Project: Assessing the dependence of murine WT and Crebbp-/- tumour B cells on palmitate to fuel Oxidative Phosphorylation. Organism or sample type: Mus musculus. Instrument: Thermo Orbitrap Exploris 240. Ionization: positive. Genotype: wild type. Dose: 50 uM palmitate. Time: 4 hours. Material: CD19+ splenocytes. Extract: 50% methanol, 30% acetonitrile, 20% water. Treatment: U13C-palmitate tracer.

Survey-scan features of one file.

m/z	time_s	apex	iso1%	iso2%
657.256	365	4.5e4	-	-
173.117	365	4.3e4	-	-
354.202	366	7.4e4	-	-
116.053	366	5.4e4	-	-
343.187	366	5.4e4	-	-
328.155	366	4.1e4	-	-
282.120	367	3.3e5	-	-
258.153	367	5.3e4	-	-
116.073	368	2.5e5	-	-
129.066	368	7.7e4	-	-
80.948	369	4.2e4	-	-
515.987	369	4.2e4	-	-
292.036	370	2.8e5	-	-
339.621	370	2.0e5	28	-
401.195	370	9.2e4	-	-
474.144	370	5.8e4	-	-
505.120	370	5.6e4	-	-
430.597	370	4.8e4	-	-
175.123	371	7.7e5	-	-
239.139	371	7.4e5	-	-
276.196	371	2.7e5	-	-
503.124	371	1.5e5	-	-
434.039	371	1.4e5	-	-
130.159	371	5.9e4	-	-
461.139	371	5.6e4	-	-
212.116	371	4.8e4	-	-
323.175	372	8.6e4	-	-
146.081	373	1.2e5	-	-
294.033	373	9.1e4	-	-
335.128	373	8.7e4	-	-
229.122	373	8.2e4	-	-
349.994	373	6.5e4	-	-
183.996	373	4.8e4	-	-
716.026	374	1.5e5	-	-
337.125	374	4.7e4	-	-
181.999	374	4.6e4	-	-
724.014	374	4.1e4	-	-
90.091	375	5.4e5	-	-
212.089	375	3.9e5	-	-
163.116	375	1.5e5	-	-
212.139	375	9.3e4	-	-
290.003	375	4.5e4	-	-
215.076	376	4.0e4	-	-
175.123	377	7.8e5	-	-
193.095	377	1.8e5	-	-
79.230	377	8.1e4	-	-
343.006	377	7.0e4	-	-
313.983	377	5.5e4	-	-
147.092	377	5.4e5	-	-
392.052	377	4.0e4	-	-
212.088	378	4.1e5	-	-
79.008	378	9.2e4	-	-
175.133	378	4.1e4	-	-
186.124	379	4.4e5	-	-
212.112	379	6.0e4	-	-
447.691	379	4.1e4	-	-
79.452	380	1.1e5	-	-
229.155	380	6.1e4	-	-
118.086	381	9.5e5	-	-
182.081	383	4.1e5	11	-
78.786	383	7.7e4	-	-
123.085	383	4.7e4	-	-
147.092	384	4.9e5	-	-
79.008	384	1.8e5	-	-
150.128	385	3.3e5	-	-
212.138	385	7.6e4	-	-
165.055	385	5.2e4	-	-
79.895	385	4.5e4	-	-
152.047	386	1.1e5	-	-
333.169	386	1.1e5	-	-
100.078	386	4.4e4	-	-
175.123	387	7.2e5	-	-
79.674	387	1.3e5	-	-
78.786	387	1.2e5	-	-
759.223	388	4.2e4	-	-
79.230	389	3.5e5	-	-
162.108	389	9.6e4	-	-
98.071	389	3.8e5	-	-
85.076	389	2.1e5	-	-
103.087	389	1.6e5	-	-
124.087	389	1.5e5	-	-
714.565	389	5.6e4	-	-
554.556	389	4.6e4	-	-
79.008	390	3.4e5	-	-
79.452	392	4.1e5	-	-
103.039	392	1.1e5	-	-
366.549	393	1.1e5	-	-
553.558	393	5.0e4	-	-
505.049	393	4.6e4	-	-
175.123	394	7.4e5	-	-
419.552	394	2.6e5	-	-
723.053	394	2.0e5	-	-
310.550	394	9.3e4	-	-
185.128	394	8.0e4	-	-
666.055	394	6.2e4	-	-
291.038	394	5.1e4	-	-
380.337	394	4.6e4	-	-
80.131	394	4.5e4	-	-
873.575	394	4.2e4	-	-
525.559	394	4.1e4	-	-
